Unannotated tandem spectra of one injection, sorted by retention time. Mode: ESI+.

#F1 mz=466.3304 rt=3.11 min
412.2836 100
430.2937 49
413.2883 41
337.2467 33
431.2974 16
449.3054 12
338.2517 11
448.3047 10
237.1445 8
463.1902 8
319.2412 7
403.0505 7
158.0778 7
414.2958 6
301.0342 6
463.2364 6
402.6909 6
413.1667 5
163.0791 5
241.1822 5
287.1028 5
387.1759 5

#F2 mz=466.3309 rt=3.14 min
412.2838 100
430.2954 57
413.2888 37
337.2526 17
431.2970 16
448.3058 14
338.2538 9
185.1381 8
319.2379 7
212.1495 6
121.0992 6
431.1999 6
159.1173 6
449.3192 5
463.2231 5
239.1198 5
249.1046 5
378.4058 5
211.1506 5
463.1931 5
227.1794 5
353.2462 4

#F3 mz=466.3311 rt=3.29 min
412.2858 100
430.2961 85
413.2872 30
431.2992 23
448.3050 18
337.2517 15
449.3075 6
319.2429 4
414.2878 4
338.2552 3
432.3017 3
199.1469 3
227.1416 2
158.0793 2
209.1317 2
227.1791 2
171.1171 1
145.0996 1
143.0860 1
159.1160 1
295.2395 1
169.0983 1

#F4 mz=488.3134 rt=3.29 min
413.2665 100
414.2687 87
431.2774 50
485.7921 47
470.2874 42
412.2915 39
471.2869 36
147.1187 33
215.1078 31
421.1671 29
467.2537 28
139.1190 28
436.7361 27
401.2425 27
413.3893 27
444.1294 27
452.2761 26
304.1364 24
191.1068 24
249.1389 24
415.2124 24
366.0295 23

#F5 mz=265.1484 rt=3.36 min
263.1269 100
263.1590 40
247.1278 37
156.9938 37
248.1035 36
119.0816 30
171.1190 30
145.1014 29
189.1221 29
203.1414 28
219.1390 28
245.0812 28
140.9870 27
187.0293 27
131.0284 26
186.0072 26
109.0651 25
145.0620 25
161.0599 25
161.0978 25
216.1105 25
249.1078 25

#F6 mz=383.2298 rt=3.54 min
203.1055 100
204.1063 19
221.1148 11
222.1170 1
181.1319 1
205.1118 1
81.0056 1
267.1113 1
247.0077 1
303.1555 1
244.1308 1
218.0138 1
224.0591 1

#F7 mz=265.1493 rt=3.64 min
263.1236 100
219.0971 33
187.1175 28
212.9850 21
239.1349 21
189.0854 19
121.1034 19
145.0355 19
223.1033 17
107.0848 16
101.0055 16
246.0790 16
213.9970 15
162.1046 15
125.0202 15
179.9688 15
204.1153 15
241.9563 15
263.1658 15
93.0698 14
191.1508 14
229.1219 14

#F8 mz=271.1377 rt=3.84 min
231.1768 100
249.0387 95
232.1934 82
251.2012 78
195.1021 73
205.0750 70
266.2530 70
115.9702 68
224.9954 68
149.0931 62
223.1661 62
228.1982 61
185.1071 60
202.0423 60
233.1619 60
135.0782 57
193.1237 57
217.0948 57
144.9494 56
163.1099 56
165.1217 56
251.2580 56

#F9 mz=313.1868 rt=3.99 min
311.1575 100
235.1225 55
122.0556 46
311.2184 46
242.9321 37
311.1070 32
101.0007 30
111.0421 30
246.0754 30
107.0854 29
232.9241 29
295.9445 29
189.1606 28
248.0401 28
295.1985 28
162.9696 27
260.8560 27
203.1033 27
205.1000 27
255.0319 26
279.2250 25
195.1030 25

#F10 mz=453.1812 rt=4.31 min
346.3216 100
356.6764 95
107.9700 89
374.2002 89
293.1674 84
332.9122 84
425.3102 84
151.1092 82
216.1099 82
385.9610 82
451.4952 82
166.1279 80
326.8607 80
388.0049 80
163.0332 78
373.0768 78
373.1624 78
304.0665 76
347.6526 75
205.1200 73
349.2465 73
397.1340 73

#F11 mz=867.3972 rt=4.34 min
453.1659 100
454.1701 26
455.1638 13
182.1184 7
417.9785 6
451.9185 6
453.1082 6
740.6500 6
437.1961 6
451.2756 6
673.7806 6
291.1705 5
357.1127 5
273.8403 5
440.1948 5
398.8813 5
438.1942 4
456.1657 4

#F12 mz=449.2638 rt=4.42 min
309.8901 100
371.8975 90
383.3846 73
154.0743 72
180.9812 72
375.2057 72
405.8318 72
449.2612 67
119.0835 65
313.1748 60
409.8433 60
177.0904 58

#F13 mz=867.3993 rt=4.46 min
453.1665 100
454.1684 29
455.1658 14
437.1966 3
456.1720 3
454.4473 1
398.8460 1
455.2597 1
477.9148 1
436.8277 1
454.9281 1
412.6653 1
452.0840 1
457.1925 1
293.0418 1
385.1331 1
452.1706 1
795.6906 1
772.6887 1
437.6725 1
437.9766 1
453.0674 1

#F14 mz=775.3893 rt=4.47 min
437.1938 100
438.1913 41
439.1936 12
453.1045 8
220.1403 8
362.2136 8
226.9399 8
363.2741 7
359.1802 7
639.7621 7
298.0580 6
299.9061 6
671.0048 6
465.2467 6
437.2687 6
209.0788 6
453.1811 6
158.9625 6
349.0127 5

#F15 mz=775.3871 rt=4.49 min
437.1940 100
438.1967 52
439.1991 20
363.2097 7
648.7700 7
255.9711 7
537.0067 7
708.9313 7
455.1661 6
259.1461 6
453.1597 6
361.1945 5
658.1061 5

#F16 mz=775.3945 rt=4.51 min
437.1927 100
438.1967 36
439.1963 11
345.1821 9
175.9561 8
375.0906 8
514.7567 8
303.1236 8
158.9649 8
263.1213 7
443.1190 7
453.2145 7
305.1646 7
600.1312 7
516.7319 6
522.7350 6
453.1602 5

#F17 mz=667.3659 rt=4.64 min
345.1692 100
346.1682 28
437.1883 11
226.9476 8
273.1101 8
221.1059 8
281.0413 8
590.1004 8
648.3292 7
205.0977 7
238.2832 7
425.8573 7
438.1949 7
215.0671 7
345.2308 7
150.0984 7
331.1866 7
445.1412 7
441.8341 7
392.1530 6
430.2552 6

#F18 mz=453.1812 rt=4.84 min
317.9020 100
140.1419 85
348.9789 80
380.2153 80
440.7839 80
149.0320 75
121.0617 73
221.1165 73
282.9493 72
385.6993 72
277.1538 70
109.1064 68
238.1968 68
333.8427 68
451.2457 68
356.8871 65
431.4072 65
148.0471 63
297.9993 63
359.9279 62
426.7155 62
220.9530 60

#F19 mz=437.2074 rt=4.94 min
270.0202 100
271.0285 100
427.0119 94
107.9723 89
395.2003 89
173.0535 85
217.1120 85
221.1544 83
434.2025 75
435.3770 75
359.1834 74
434.2440 74
278.9363 72
225.9634 70
245.0186 70
270.1052 70
369.2007 70
133.0982 68
231.0904 68
239.9358 68
350.8669 68
365.2303 66

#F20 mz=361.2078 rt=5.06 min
359.1877 100
261.1422 67
137.1397 52
179.1462 51
147.0774 47
186.1314 47
320.9002 46
281.9454 44
302.8320 44
197.1237 43
233.1215 42
261.1132 42
282.9044 42
304.1704 42
359.2272 42
199.1156 41
221.1154 41
268.0673 41
191.1008 39
294.9659 39
99.0440 38
304.0420 38

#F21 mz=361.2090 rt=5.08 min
359.2191 100
341.2077 67
359.1783 65
322.8810 51
261.1591 49
179.1042 47
158.9659 46
187.9149 45
105.0718 43
140.9468 42
184.0362 42
329.1758 42
286.3044 41
165.1292 40
261.1044 39
342.1679 39
189.0899 37
209.1480 37
217.1152 37
231.1355 37
169.1019 37
173.0589 37

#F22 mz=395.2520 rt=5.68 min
265.1372 100
135.0528 83
128.0631 81
120.0959 79
235.1233 73
267.1620 71
317.1685 71
191.9196 70
372.1942 70
393.2340 69
198.9366 66
161.8920 64
182.1081 64
158.9627 63
163.0769 63
178.0696 63
195.1370 61
339.8930 59
109.0630 57
205.0266 57
303.0306 57
329.1615 57

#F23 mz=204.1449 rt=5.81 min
188.1062 100
201.1157 75
149.1152 54
116.9520 49
162.9737 48
116.9714 44
123.1184 44
161.9455 42
202.0874 41
170.9579 38
189.1150 38
135.0576 36
198.9987 36
135.0738 35
137.9598 35
147.0636 35
130.0077 34
133.0986 34
180.9819 34
174.0840 32
188.9839 32

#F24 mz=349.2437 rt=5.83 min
187.1521 100
151.1100 74
187.1167 59
306.2445 59
120.1180 57
267.9319 57
268.9428 57
177.1283 55
347.1753 55
275.1704 54
290.1436 54
316.9848 54
227.0605 53
300.9144 53
327.1862 51
346.2010 50
347.2230 50
347.3388 50
217.1626 49
249.9226 49
253.1012 49
219.0762 46

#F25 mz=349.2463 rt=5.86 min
347.2232 100
303.1559 43
347.2531 40
237.0565 37
336.8878 35
347.1799 33
188.1228 26
252.1332 25
157.0815 24
196.9669 24
311.1158 23
337.1070 23
278.1168 23
149.0934 22
230.8976 22
265.0435 22
285.1444 22
332.9175 22
162.0672 21
231.1427 21
275.1505 20
279.1368 20

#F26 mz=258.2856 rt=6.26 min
256.2617 100
209.0816 60
134.1013 50
195.8797 50
133.1001 49
190.0653 49
188.0921 47
105.0676 45
225.1234 41
107.0827 39
175.1518 39
190.9362 39
219.0018 39
225.1623 39
234.9291 39
241.2756 38
256.3032 35

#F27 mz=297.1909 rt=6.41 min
217.1561 100
226.9498 87
210.1681 77
295.1413 71
98.0582 70
261.2200 70
288.7713 69
153.0880 65
47.0218 62
127.1479 62
248.1284 62
187.1107 60
239.1534 60
255.2455 58
193.8183 57
194.9978 57
204.1040 57
98.8997 56
158.9625 56
258.2698 56
173.1295 55
251.0937 53

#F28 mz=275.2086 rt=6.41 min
191.1423 100
192.1445 26
217.1559 20
171.1178 20
135.0787 19
181.1210 18
148.0812 17
257.1920 16
199.1458 15
156.0908 15
273.1823 14
147.1143 14
150.1007 12
233.1981 12
161.1330 11
213.1652 10
236.1159 10
133.0983 10
117.0701 10
129.0785 10
173.1258 10
201.1361 10

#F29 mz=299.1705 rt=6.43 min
297.1819 100
162.0995 8
277.1773 8
173.0875 8
186.2188 8
295.0840 7
237.1814 7
282.2235 7
273.0836 7
162.9800 7
119.0901 6
77.8902 6
279.2336 6
147.0777 6
147.1211 6
221.7467 6
238.9656 6
277.0730 6
293.1542 6
297.2407 6
179.9868 6
218.1573 6

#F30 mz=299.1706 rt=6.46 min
297.1805 100
297.1437 22
223.1035 14
265.7108 14
275.2622 13
215.0350 13
290.9300 12
200.1595 12
275.1962 12
256.9050 11
219.1670 11
279.0728 11
236.9058 10
279.2351 10
200.0272 10
277.9103 10
296.0823 10
261.0465 10
175.1467 9
187.0863 9
284.0423 9
243.1387 9

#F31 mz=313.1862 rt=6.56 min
311.1877 100
226.9462 92
255.1345 76
134.1084 70
296.3312 67
261.1946 66
311.1188 66
233.1467 64
254.2927 64
293.2501 63
106.0822 61
165.1268 59
214.9330 59
105.0678 58
211.1477 58
213.0899 58
272.2262 54
138.0928 53
135.0551 51
203.1755 51
255.1758 51
187.1545 50

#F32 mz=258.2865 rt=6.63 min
256.2997 100
256.2582 24
100.1189 17
135.0829 15
220.1742 14
161.1029 13
207.1696 13
241.1517 13
105.0699 13
231.1120 12
123.1160 12
133.0939 12
175.1495 12
213.8896 11
249.1393 11
215.9029 11
123.0763 10
127.0762 10
240.2639 10
178.9871 10
206.1024 10
218.9551 10

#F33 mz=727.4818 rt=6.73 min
419.1834 100
301.1415 50
120.9917 44
449.2235 39
228.1468 38
720.1077 35
725.3798 35
725.3204 34
335.1218 34
467.1762 32
376.9239 30
316.8739 29
336.1277 29
613.3091 28
449.0674 27
651.8556 27
659.6997 27
664.7910 27
371.1039 27
649.5962 27
723.4348 27
206.1650 26

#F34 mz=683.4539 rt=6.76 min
301.1335 100
226.9495 52
133.0820 48
288.1522 45
537.7577 30
526.6827 29
432.2797 27
271.1723 27
287.1496 26
333.1592 26
335.1458 26
614.3093 26
186.0827 26
391.2422 25
465.2460 25
217.0765 24
327.2315 24
530.9071 24
228.0984 23
456.8058 23
485.1599 23
608.7672 23

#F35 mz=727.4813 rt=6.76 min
419.1762 100
165.1289 61
490.8494 61
335.1130 55
263.1177 54
370.9156 54
469.2773 53
259.1296 51
97.0614 50
209.1130 50
509.2526 50
205.1571 49
501.2400 49
173.1318 48
235.1348 48
318.9282 48
586.2038 48
543.1946 46
588.8379 45
325.1358 44
361.1825 44
313.1799 40

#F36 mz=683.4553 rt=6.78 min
301.1422 100
537.3144 84
583.8831 84
151.0774 80
109.0668 73
634.7515 68
166.0919 64
681.4818 64
158.9621 63
409.2057 61
546.7488 61
564.9127 61
635.1677 61
163.1144 60
405.1639 60
331.2100 59
401.2258 59
415.8648 59
537.0284 59
206.1189 57
393.2484 57
404.1443 57

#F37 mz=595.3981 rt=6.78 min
301.1395 100
317.1220 80
243.1306 60
506.4445 60
226.9527 58
170.0864 43
278.9059 43
523.2963 43
317.1710 42
251.1152 41
317.3022 41
394.8564 40
562.6443 40
110.0334 39
155.0641 39
243.9444 39
315.2068 39
510.2589 39
325.2397 38
336.1411 38
288.9737 36
296.2321 36

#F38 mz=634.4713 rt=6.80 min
158.9646 100
301.1402 92
121.0637 90
161.0644 90
105.0756 84
143.0882 81
157.0781 79
177.1141 79
494.9719 79
497.8544 77
165.0214 76
250.9103 74
142.0610 73
220.9320 73
294.9387 73
225.0842 71
632.0915 71
133.0773 69
355.1930 68
405.2585 68
507.2869 68
175.9558 65

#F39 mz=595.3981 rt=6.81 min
317.1143 100
301.1349 56
318.1133 54
453.2061 50
543.3020 50
510.2728 50
117.0679 46
149.1366 44
156.0723 42
552.0963 38
303.1410 37
373.2080 37
171.0584 36
313.1760 36
371.1729 35
256.9048 34
145.0978 33
302.1472 33
202.0759 32
516.2796 32
321.1949 31
592.3455 31

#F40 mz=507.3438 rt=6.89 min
435.2360 100
421.2142 95
505.3071 89
301.1430 77
142.0904 68
140.0761 61
483.7895 61
184.1198 59
171.0668 56
468.8686 56
381.0934 55
444.8051 51
405.1993 49
137.0585 48
173.0981 48
463.2740 48
422.2132 44
243.1163 40

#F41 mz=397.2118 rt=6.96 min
207.1006 100
119.0850 54
135.0787 38
263.1272 36
264.1330 28
271.1545 22
299.1669 19
319.1670 15
133.0655 15
129.0557 14
157.1007 13
193.1588 13
199.1588 12
171.1136 12
208.1049 11
109.0466 11
133.0895 11
317.2222 11
145.0983 10
204.0847 10
157.0615 10
203.0992 10

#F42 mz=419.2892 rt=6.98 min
329.2137 100
350.8922 69
389.2067 68
123.0498 65
417.2824 65
218.1606 64
153.0709 60
289.0051 60
292.1264 60
363.1342 58
160.0814 57
305.2039 57
387.2498 57
417.1632 57
119.0903 56
172.0681 56
326.9193 55
259.1656 54
285.1055 54
349.2215 54
357.2114 54
391.1685 54

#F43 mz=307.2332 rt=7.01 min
240.9081 100
147.1237 98
305.2275 91
119.0837 85
195.2481 85
305.1678 81
165.1702 77
218.1281 77
214.1311 74
232.8974 72
257.7223 72
129.0695 70
207.1666 70
305.2971 70
134.1014 68
299.1554 68
277.2174 66

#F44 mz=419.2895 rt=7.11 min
227.0675 100
387.2896 91
319.1838 84
365.2497 71
343.2512 67
376.1711 66
249.1188 63
191.1069 62
320.1885 62
360.6842 62
179.9389 59
417.2960 58
188.1087 57
217.1562 57
313.1896 57
417.2501 57
238.1788 55
303.1031 55
317.1932 54
330.2166 54
333.1019 54
200.1792 53

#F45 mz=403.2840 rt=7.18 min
307.2198 100
315.3741 66
401.2307 64
293.2072 51
159.1133 50
400.8845 43
308.2291 40
339.1706 40
109.0714 39
171.1165 38
119.0817 37
245.1530 37
250.9364 37
299.0869 37
347.0009 37
335.2234 36
165.1212 35
192.1458 35
381.1094 35
400.2630 35
220.1791 34
334.1383 34

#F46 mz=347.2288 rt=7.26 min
260.1749 100
221.1146 41
261.1770 20
219.1361 13
222.1204 9
173.0941 9
345.2038 9
259.1678 8
345.2372 8
293.1852 6
277.1770 6
210.1221 5
180.1072 5
301.1822 5
271.3205 5
209.1136 5
329.2126 5
292.1670 5
262.1830 4
137.0586 4
223.1271 4
262.1432 4

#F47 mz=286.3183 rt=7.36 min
284.3274 100
220.9410 92
137.1025 75
127.1454 73
46.9004 66
139.1235 63
233.1947 63
171.1198 61
131.8976 59
119.0827 54
173.0323 54
197.1294 54
215.1425 52
284.2933 52
137.0862 51
244.0565 51
107.0887 49
134.1656 49
162.1398 49

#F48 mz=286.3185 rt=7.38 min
284.3276 100
284.2968 29
229.0964 27
113.0984 25
173.0361 25
245.1519 18
220.9313 18
268.3040 18
111.1133 17
173.9654 17
197.1403 17
199.1716 17
70.0758 16
125.0940 16
243.1845 16
147.1214 15
97.0612 15
133.8337 14
166.1687 14
98.9785 14
107.0556 14
268.2692 14

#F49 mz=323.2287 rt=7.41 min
221.1135 100
222.1178 16
149.0914 9
275.2032 8
321.2364 6
293.2134 6
307.2105 5
137.0992 5
180.1107 4
321.1543 4
149.1364 4
265.2173 4
321.2018 4
147.1789 4
122.0271 4
202.0983 4
101.0128 3
305.2095 3
202.2398 3
97.1045 3
221.2311 3
119.0836 3

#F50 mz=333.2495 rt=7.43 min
331.2242 100
261.1661 39
221.1152 32
111.0762 31
151.0953 30
137.1334 29
186.1379 29
263.1222 27
171.1193 27
191.8372 27
192.1157 26
206.1313 25
264.9203 25
189.0822 25
234.2577 24
309.9056 24
162.0063 23
297.2417 23
331.3033 23
219.1410 23
298.1792 23
264.1272 22

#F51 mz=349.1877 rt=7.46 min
347.2181 100
260.1771 61
301.1758 60
261.1483 49
221.1140 29
175.1077 27
302.1803 26
329.2053 22
223.1279 21
292.1713 21
347.1759 20
332.2860 19
219.1363 18
277.2115 18
229.1981 17
246.1549 17
259.2111 17
316.2661 17
301.8821 17
152.9457 16
221.0368 16
249.1444 16

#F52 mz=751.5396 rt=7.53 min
749.4264 100
226.9489 80
283.1730 78
747.4075 69
175.8632 63
347.1845 60
173.0084 59
375.2475 59
243.9348 58
323.2193 55
373.1415 53
177.0848 52
277.0703 52
715.0681 52
257.9610 51
269.1827 51
596.7405 51
669.4464 51
125.1044 49
213.0918 49
281.1470 49
305.2089 48

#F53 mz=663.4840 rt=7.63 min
334.2440 100
350.1655 74
487.2484 64
299.1716 61
179.1462 59
107.0825 57
261.0424 57
341.4235 57
323.0394 56
350.2093 56
661.4067 56
234.1224 53
311.1665 53
370.0570 53
580.3389 53
661.9033 53
165.1210 51
410.2621 51
175.1409 50
226.9513 50
349.1669 39

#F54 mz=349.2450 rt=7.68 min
221.1144 100
262.1883 67
347.2180 54
331.2241 41
175.1109 29
277.1742 23
222.1165 22
303.1883 21
220.1411 21
209.1117 20
263.1933 18
275.1641 18
109.0259 17
176.1148 16
289.1799 15
180.1083 15
193.1187 15
165.0852 13
332.2315 12
215.0430 12
139.0338 11
151.0693 10

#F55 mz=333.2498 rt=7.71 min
331.2231 100
205.1571 12
293.2443 11
222.1497 8
297.7106 8
280.9973 8
123.1179 7
207.8772 7
258.9854 7
242.9260 7
199.1138 6
235.1356 6
219.1047 6
295.2226 6
165.1289 6
316.2290 6
330.0676 6
260.1270 6
263.0790 6
109.0585 6
249.9182 6
253.1031 6

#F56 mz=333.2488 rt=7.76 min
331.2236 100
208.9951 7
331.2816 6
133.0844 5
331.1353 5
313.9010 5
172.1042 4
141.1026 4
217.1001 4
256.9014 4
219.1431 4
290.8888 4
317.8559 4
191.0708 4
98.0640 4
165.1673 4
171.0796 4
225.9962 4
220.9263 4
237.1689 4
245.9383 4

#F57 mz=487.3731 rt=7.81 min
485.3167 100
349.2266 47
160.0836 43
181.0645 43
209.1248 38
356.2598 38
214.1281 37
149.0200 35
149.0516 35
145.1026 34
199.0009 34
233.1525 34
295.1991 34
353.2398 34
259.1556 33
287.1867 33
370.2495 33
223.0885 32
455.3315 32
129.0649 31
223.1479 31
350.2223 31

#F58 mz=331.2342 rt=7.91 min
329.2076 100
98.0680 7
298.1920 6
324.9099 6
258.1566 6
242.1109 5
311.1092 5
291.9420 5
228.9560 5
248.9376 5
313.2031 5
139.1118 5
168.1427 5
284.8642 5
98.1054 5
220.9352 5
292.9972 5
229.1187 4
249.2109 4
290.8921 4
105.0696 4
193.1232 4

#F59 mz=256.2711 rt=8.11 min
231.0547 100
241.2013 83
233.0483 74
240.2710 74
113.1329 71
235.1601 70
215.1696 69
73.0699 66
183.1735 64
240.1492 64
191.9501 62
144.1264 61
185.1344 60
102.0923 58
251.1447 58
179.1071 57
179.1444 57
219.1380 57
214.9916 56
193.1986 55
213.9131 53
120.1441 52

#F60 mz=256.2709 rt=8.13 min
158.1492 100
203.9364 82
245.1154 82
155.1835 79
204.9496 77
230.9817 73
130.9600 71
254.2504 71
233.0797 69
254.2862 69
188.9805 66
190.1451 65
237.1571 65
254.0102 65
203.7744 61
152.1635 60
178.1625 60
123.8857 58
130.1232 58
189.1584 58
201.1604 58
107.0831 56

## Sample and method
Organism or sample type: Cyanobacteria
Mass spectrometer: maXis
Study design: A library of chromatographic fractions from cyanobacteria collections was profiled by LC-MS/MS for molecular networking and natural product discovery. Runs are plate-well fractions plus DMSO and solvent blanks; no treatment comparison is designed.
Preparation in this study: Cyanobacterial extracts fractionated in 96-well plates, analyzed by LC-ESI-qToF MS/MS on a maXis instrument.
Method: LC-ESI-qToF MS/MS, maXis
Data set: Cyanobacteria
Repository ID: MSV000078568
